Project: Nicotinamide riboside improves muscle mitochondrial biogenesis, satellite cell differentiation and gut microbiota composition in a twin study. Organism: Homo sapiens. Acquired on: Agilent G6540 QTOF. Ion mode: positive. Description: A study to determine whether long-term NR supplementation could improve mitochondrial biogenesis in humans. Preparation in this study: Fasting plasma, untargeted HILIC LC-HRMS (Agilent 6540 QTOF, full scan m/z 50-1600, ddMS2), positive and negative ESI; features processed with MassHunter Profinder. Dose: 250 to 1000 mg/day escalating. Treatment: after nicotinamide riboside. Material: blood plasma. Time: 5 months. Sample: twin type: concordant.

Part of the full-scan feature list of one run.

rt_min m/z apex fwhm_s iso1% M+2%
3.56 959.961 4.9e2 3 - -
3.56 996.093 4.8e2 9 - -
3.56 1004.079 4.6e2 6 - -
3.57 312.156 1.0e3 11 - -
3.57 244.787 7.4e2 20 - -
3.57 594.163 7.4e2 7 - -
3.57 334.309 6.6e2 7 - -
3.57 322.962 6.1e2 4 - -
3.57 615.091 6.0e2 6 - -
3.57 301.117 5.6e2 7 - -
3.57 60.080 5.4e2 7 - -
3.57 128.071 4.6e2 6 - -
3.57 542.513 4.4e2 6 - -
3.57 351.333 4.2e2 7 - -
3.57 385.348 3.8e2 6 - -
3.57 280.121 3.8e2 5 - -
3.57 367.375 3.8e2 4 - -
3.58 276.196 1.5e3 9 - -
3.58 320.717 1.2e3 13 - -
3.58 992.099 8.2e2 7 - -
3.58 504.208 7.6e2 6 - -
3.58 468.581 7.1e2 12 - -
3.58 472.575 6.8e2 10 - -
3.58 320.963 6.7e2 5 - -
3.58 520.341 6.3e2 7 - -
3.58 114.055 6.1e2 6 - -
3.58 381.341 5.9e2 24 - -
3.59 227.174 1.0e3 9 - -
3.59 351.327 8.0e2 5 - -
3.59 237.233 7.6e2 7 - -
3.59 396.646 6.9e2 11 - -
3.59 547.400 6.2e2 9 - -
3.59 189.058 6.1e2 13 - -
3.59 364.142 6.0e2 16 - -
3.59 228.087 5.8e2 3 - -
3.59 369.382 5.8e2 12 - -
3.59 759.573 5.0e2 6 - -
3.59 346.130 4.9e2 13 - -
3.59 760.582 4.9e2 13 - -
3.59 506.216 4.7e2 9 - -
3.59 310.132 4.6e2 6 - -
3.59 257.221 4.1e2 6 - -
3.59 155.118 4.1e2 5 - -
3.59 620.443 3.8e2 9 - -
3.60 556.442 1.6e3 61 - -
3.60 196.024 1.5e3 12 - -
3.60 428.335 6.2e2 9 - -
3.60 338.146 5.2e2 6 - -
3.60 280.238 4.6e2 13 - -
3.60 195.146 4.4e2 7 - -
3.60 251.156 4.0e2 5 - -
3.61 496.341 1.4e3 10 - -
3.61 527.435 1.2e3 16 - -
3.61 122.081 1.0e3 18 - -
3.61 246.784 9.8e2 12 - -
3.61 394.649 9.2e2 12 - -
3.61 322.714 7.0e2 14 - -
3.61 181.133 5.7e2 5 - -
3.61 266.107 5.3e2 6 - -
3.61 688.515 4.5e2 6 - -
3.61 807.130 4.1e2 5 - -
3.62 675.675 7.6e2 8 - -
3.62 525.136 6.9e2 4 - -
3.62 794.788 6.2e2 7 - -
3.62 544.512 5.3e2 13 - -
3.62 838.644 5.3e2 15 - -
3.62 279.030 4.8e2 11 - -
3.62 435.320 4.7e2 12 - -
3.62 139.051 4.6e2 9 - -
3.62 800.782 4.5e2 10 - -
3.62 452.608 3.9e2 12 - -
3.62 692.376 3.9e2 9 - -
3.64 272.233 7.4e2 12 - -
3.64 497.424 6.3e2 15 - -
3.64 262.165 4.9e2 8 - -
3.64 988.104 4.6e2 7 - -
3.64 974.132 4.1e2 10 - -
3.64 392.649 4.0e2 5 - -
3.64 398.642 3.8e2 12 - -
3.65 571.461 8.9e2 52 - -
3.65 275.736 4.8e2 4 - -
3.65 565.565 4.2e2 7 - -
3.65 275.036 4.1e2 5 - -
3.65 528.537 3.9e2 9 - -
3.66 199.129 8.3e2 3 - -
3.66 318.719 7.2e2 14 - -
3.66 226.179 7.1e2 13 - -
3.66 557.445 6.4e2 25 - -
3.66 350.113 6.3e2 13 - -
3.66 708.502 3.8e2 9 - -
3.67 226.160 1.3e3 13 - -
3.67 600.468 1.1e3 38 - -
3.67 212.143 9.8e2 15 - -
3.67 615.487 7.4e2 14 - -
3.67 171.149 4.9e2 13 - -
3.67 224.129 4.6e2 3 - -
3.67 528.428 4.1e2 7 - -
3.67 199.063 4.1e2 4 - -
3.68 585.353 6.7e2 10 - -
3.68 351.329 6.5e2 7 - -
3.68 170.854 6.1e2 11 - -
3.68 798.779 5.5e2 15 - -
3.68 796.782 5.0e2 18 - -
3.68 148.113 4.5e2 4 - -
3.68 213.194 3.9e2 7 - -
3.69 469.393 6.9e2 14 - -
3.69 305.046 5.6e2 5 - -
3.69 378.328 5.2e2 11 - -
3.69 454.606 4.2e2 15 - -
3.70 124.087 2.3e3 55 - -
3.70 428.383 8.2e2 11 - -
3.70 158.155 7.6e2 7 - -
3.70 262.253 6.1e2 30 - -
3.70 248.781 4.5e2 9 - -
3.70 363.314 4.4e2 4 - -
3.70 354.341 4.0e2 8 - -
3.71 452.395 2.3e3 60 35 -
3.71 131.118 2.2e3 6 - -
3.71 288.230 8.7e2 9 - -
3.71 59.060 5.0e2 9 - -
3.71 347.317 4.3e2 17 - -
3.72 273.049 1.9e3 6 - -
3.72 244.191 1.0e3 16 - -
3.72 114.065 9.8e2 21 - -
3.72 708.495 5.5e2 22 - -
3.72 402.097 5.2e2 10 - -
3.72 210.160 4.1e2 4 - -
3.73 375.097 7.5e2 10 - -
3.73 428.338 7.4e2 23 - -
3.73 81.988 5.3e2 29 - -
3.73 181.170 5.3e2 12 - -
3.73 114.092 4.7e2 23 - -
3.74 541.450 5.5e2 19 - -
3.74 485.179 3.9e2 4 - -
3.75 468.390 2.3e3 59 - -
3.75 513.420 6.9e2 29 - -
3.75 243.135 5.4e2 16 - -
3.76 365.347 6.8e2 7 - -
3.76 251.155 5.3e2 10 - -
3.76 244.264 4.2e2 5 - -
3.76 223.218 4.1e2 12 - -
3.77 350.326 2.2e3 61 - -
3.77 584.473 1.3e3 10 - -
3.77 168.123 6.9e2 6 - -
3.77 410.345 4.0e2 6 - -
3.78 439.382 1.4e3 54 - -
3.78 395.356 1.3e3 45 - -
3.78 377.325 1.2e3 33 - -
3.78 454.373 6.4e2 10 - -
3.78 133.077 5.0e2 16 - -
3.78 156.113 4.2e2 5 - -
3.79 512.416 2.1e3 47 - -
3.79 537.535 1.1e3 32 - -
3.79 114.055 7.0e2 16 - -
3.79 333.300 6.8e2 29 - -
3.79 122.054 6.4e2 25 - -
3.79 147.050 4.9e2 6 - -
3.80 658.510 9.4e2 56 - -
3.80 257.223 4.7e2 18 - -
3.80 298.047 3.8e2 4 - -
3.81 226.159 1.2e3 15 - -
3.81 234.222 6.3e2 32 - -
3.81 172.098 5.8e2 13 - -
3.81 528.435 4.4e2 10 - -
3.81 422.304 4.1e2 12 - -
3.81 208.136 4.0e2 2 - -
3.82 164.075 1.2e3 7 - -
3.82 199.129 7.5e2 7 - -
3.82 425.368 7.0e2 28 - -
3.84 181.133 5.1e2 8 - -
3.84 629.503 3.9e2 29 - -
3.85 496.421 2.0e3 56 32 -
3.85 378.323 7.0e2 21 - -
3.85 229.198 6.8e2 10 - -
3.85 98.919 5.1e2 12 - -
3.85 675.675 4.5e2 13 - -
3.85 672.530 4.4e2 9 - -
3.85 172.851 4.0e2 10 - -
3.86 312.326 9.0e2 25 - -
3.86 391.342 6.5e2 36 - -
3.86 708.503 3.8e2 5 - -
3.87 408.368 2.2e3 52 37 -
3.87 272.232 5.2e2 9 - -
3.87 466.294 5.0e2 4 - -
3.87 422.350 4.6e2 9 - -
3.87 130.050 4.1e2 7 - -
3.88 227.174 1.2e3 33 - -
3.88 336.314 1.2e3 13 - -
3.88 185.164 5.0e2 26 - -
3.88 251.153 4.9e2 6 - -
3.88 111.055 4.1e2 15 - -
3.89 483.408 1.3e3 42 - -
3.89 251.183 5.9e2 9 - -
3.89 213.139 3.8e2 5 - -
3.90 288.290 1.9e3 52 32 -
3.90 308.295 1.4e3 30 - -
3.90 453.400 8.3e2 5 - -
3.90 195.185 7.0e2 16 - -
3.90 385.352 5.4e2 13 - -
3.90 309.298 4.8e2 20 - -
